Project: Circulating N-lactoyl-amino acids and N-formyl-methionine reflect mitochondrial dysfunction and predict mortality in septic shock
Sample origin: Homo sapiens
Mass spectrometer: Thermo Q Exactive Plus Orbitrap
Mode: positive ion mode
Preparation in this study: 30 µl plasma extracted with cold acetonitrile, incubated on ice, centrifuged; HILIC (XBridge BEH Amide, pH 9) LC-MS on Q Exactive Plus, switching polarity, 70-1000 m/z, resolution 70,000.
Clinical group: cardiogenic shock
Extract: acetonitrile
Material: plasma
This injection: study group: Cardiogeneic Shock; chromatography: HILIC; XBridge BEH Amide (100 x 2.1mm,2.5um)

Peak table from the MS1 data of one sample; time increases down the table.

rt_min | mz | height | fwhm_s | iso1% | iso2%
2.06 | 165.066 | 3.2e5 | 11 | - | -
2.06 | 585.288 | 2.2e5 | 19 | 32 | -
2.06 | 569.314 | 2.1e5 | 18 | - | -
2.06 | 168.123 | 2.0e5 | 11 | - | -
2.06 | 367.196 | 1.9e5 | 16 | - | -
2.06 | 223.084 | 1.6e5 | 11 | - | -
2.06 | 904.588 | 1.3e5 | 8 | - | -
2.06 | 89.058 | 1.0e5 | 17 | - | -
2.06 | 174.112 | 9.7e4 | 22 | - | -
2.06 | 477.230 | 9.6e4 | 16 | - | -
2.06 | 625.282 | 8.9e4 | 17 | - | -
2.06 | 479.314 | 7.4e4 | 10 | - | -
2.06 | 695.413 | 7.2e4 | 8 | - | -
2.08 | 170.117 | 9.8e5 | 13 | 9 | -
2.08 | 143.118 | 4.0e5 | 13 | - | -
2.08 | 251.175 | 2.8e5 | 16 | - | -
2.08 | 89.060 | 2.2e5 | 13 | - | -
2.08 | 459.279 | 1.2e5 | 16 | - | -
2.08 | 254.084 | 1.2e5 | 23 | - | -
2.10 | 370.735 | 1.2e6 | 21 | 44 | -
2.10 | 243.181 | 9.3e5 | 13 | 12 | -
2.10 | 207.110 | 8.0e5 | 13 | 10 | -
2.10 | 566.364 | 7.4e5 | 18 | - | -
2.10 | 402.264 | 7.0e5 | 21 | - | -
2.10 | 392.748 | 5.2e5 | 21 | - | -
2.10 | 391.234 | 4.1e5 | 20 | - | -
2.10 | 738.438 | 3.0e5 | 21 | - | -
2.10 | 149.060 | 2.7e5 | 17 | - | -
2.10 | 384.222 | 2.4e5 | 16 | - | -
2.10 | 186.126 | 2.3e5 | 11 | - | -
2.10 | 173.128 | 2.2e5 | 13 | - | -
2.10 | 525.288 | 2.0e5 | 17 | - | -
2.10 | 185.137 | 1.9e5 | 11 | - | -
2.10 | 98.060 | 1.6e5 | 17 | - | -
2.10 | 199.108 | 1.5e5 | 7 | - | -
2.10 | 521.256 | 1.5e5 | 17 | - | -
2.10 | 79.021 | 1.4e5 | 11 | - | -
2.10 | 478.197 | 1.3e5 | 44 | - | -
2.10 | 173.078 | 1.2e5 | 8 | - | -
2.10 | 362.221 | 1.1e5 | 17 | - | -
2.10 | 323.170 | 1.0e5 | 12 | - | -
2.10 | 200.128 | 9.3e4 | 8 | - | -
2.10 | 316.181 | 9.2e4 | 12 | - | -
2.10 | 564.403 | 8.6e4 | 14 | - | -
2.10 | 571.358 | 8.3e4 | 23 | - | -
2.10 | 761.391 | 7.7e4 | 6 | - | -
2.10 | 202.143 | 7.4e4 | 22 | - | -
2.12 | 346.706 | 9.4e5 | 22 | - | -
2.12 | 116.070 | 6.1e5 | 6 | - | -
2.12 | 230.102 | 5.9e5 | 20 | 14 | -
2.12 | 167.070 | 5.1e5 | 18 | - | -
2.12 | 213.075 | 4.5e5 | 18 | - | -
2.12 | 698.442 | 4.2e5 | 20 | 24 | -
2.12 | 650.385 | 4.0e5 | 19 | 25 | -
2.12 | 324.693 | 3.2e5 | 18 | 38 | -
2.12 | 414.761 | 2.3e5 | 22 | - | -
2.12 | 565.283 | 1.8e5 | 14 | - | -
2.12 | 76.932 | 1.8e5 | 19 | - | -
2.12 | 212.118 | 1.5e5 | 18 | - | -
2.12 | 547.357 | 1.4e5 | 15 | - | -
2.12 | 657.366 | 1.4e5 | 19 | - | -
2.12 | 81.824 | 1.1e5 | 21 | - | -
2.12 | 317.149 | 1.1e5 | 48 | - | -
2.12 | 518.305 | 1.1e5 | 16 | - | -
2.12 | 72.600 | 1.0e5 | 14 | - | -
2.12 | 600.281 | 8.7e4 | 35 | - | -
2.14 | 318.196 | 2.5e5 | 19 | 45 | -
2.14 | 360.206 | 1.3e5 | 20 | - | -
2.14 | 436.774 | 1.0e5 | 19 | - | -
2.14 | 811.515 | 9.6e4 | 19 | - | -
2.14 | 303.134 | 8.2e4 | 37 | - | -
2.16 | 333.207 | 5.4e5 | 19 | - | -
2.16 | 393.250 | 2.5e5 | 19 | - | -
2.16 | 782.465 | 2.4e5 | 21 | 31 | -
2.16 | 338.193 | 1.4e5 | 19 | - | -
2.16 | 653.336 | 1.4e5 | 20 | - | -
2.16 | 134.060 | 1.3e5 | 10 | - | -
2.16 | 229.154 | 1.3e5 | 17 | - | -
2.16 | 781.831 | 1.3e5 | 18 | - | -
2.16 | 767.489 | 8.9e4 | 31 | - | -
2.18 | 824.484 | 1.1e6 | 23 | - | -
2.18 | 422.262 | 7.3e5 | 23 | - | -
2.18 | 75.055 | 6.7e5 | 10 | - | -
2.18 | 358.238 | 6.4e5 | 19 | 26 | -
2.18 | 412.745 | 5.5e5 | 20 | - | -
2.18 | 195.113 | 4.1e5 | 13 | - | -
2.18 | 153.059 | 3.0e5 | 6 | - | -
2.18 | 123.047 | 2.8e5 | 10 | - | -
2.18 | 340.209 | 2.6e5 | 17 | - | -
2.18 | 609.309 | 2.0e5 | 20 | - | -
2.18 | 673.339 | 1.5e5 | 19 | - | -
2.18 | 826.489 | 1.4e5 | 23 | - | -
2.18 | 456.771 | 1.2e5 | 19 | - | -
2.18 | 92.037 | 1.2e5 | 43 | - | -
2.20 | 737.435 | 1.0e6 | 21 | - | -
2.20 | 828.515 | 8.0e5 | 22 | - | -
2.20 | 553.337 | 3.9e5 | 23 | - | -
2.20 | 167.073 | 3.8e5 | 11 | - | -
2.20 | 872.541 | 3.6e5 | 23 | 48 | -
2.20 | 694.411 | 3.3e5 | 20 | - | -
